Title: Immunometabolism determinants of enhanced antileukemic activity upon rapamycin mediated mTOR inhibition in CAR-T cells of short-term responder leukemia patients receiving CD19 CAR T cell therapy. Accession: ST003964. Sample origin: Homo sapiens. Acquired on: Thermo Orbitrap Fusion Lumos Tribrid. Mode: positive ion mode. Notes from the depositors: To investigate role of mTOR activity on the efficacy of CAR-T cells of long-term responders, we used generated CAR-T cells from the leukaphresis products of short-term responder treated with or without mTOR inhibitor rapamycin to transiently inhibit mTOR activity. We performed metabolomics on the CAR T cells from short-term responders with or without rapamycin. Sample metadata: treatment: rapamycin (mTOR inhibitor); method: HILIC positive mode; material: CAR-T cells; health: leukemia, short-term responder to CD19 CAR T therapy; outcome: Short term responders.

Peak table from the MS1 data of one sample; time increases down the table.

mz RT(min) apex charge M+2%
284.3313 1.26 8.7e5 1 -
157.1699 1.26 4.5e5 - -
414.2489 1.26 4.2e5 - -
412.3212 1.26 3.6e5 - -
812.6709 1.26 3.1e5 - -
272.2586 1.26 2.8e5 - -
152.0473 1.26 2.0e5 - -
181.1700 1.26 1.6e5 - -
356.2877 1.26 1.6e5 - -
142.1590 1.26 1.5e5 - -
402.2698 1.26 1.5e5 - -
404.2062 1.26 1.5e5 - -
372.3472 1.27 1.4e6 - -
290.2692 1.27 6.8e5 - -
446.2497 1.27 3.6e5 - -
817.7090 1.27 2.7e5 - -
230.2480 1.28 5.0e5 - -
239.0793 1.28 3.8e5 - -
224.1759 1.28 3.5e5 - -
258.2792 1.28 2.8e5 - -
103.0753 1.28 1.9e5 - -
281.2951 1.28 1.9e5 - -
115.1230 1.28 1.9e5 - -
267.2070 1.28 1.6e5 - -
133.0859 1.28 1.5e5 - -
428.3735 1.28 1.2e5 - -
701.5594 1.29 9.4e5 - -
254.2479 1.29 6.7e5 - -
731.6062 1.29 6.3e5 1 29
179.0353 1.29 6.2e5 - -
811.6687 1.29 5.5e5 - -
78.1747 1.29 4.9e5 - -
689.5592 1.29 4.9e5 - -
695.3580 1.29 4.9e5 1 -
162.0087 1.29 3.8e5 - -
196.1444 1.29 3.8e5 - -
520.3327 1.29 3.0e5 - -
717.5912 1.29 3.0e5 - -
181.0335 1.29 3.0e5 - -
272.1857 1.29 2.6e5 - -
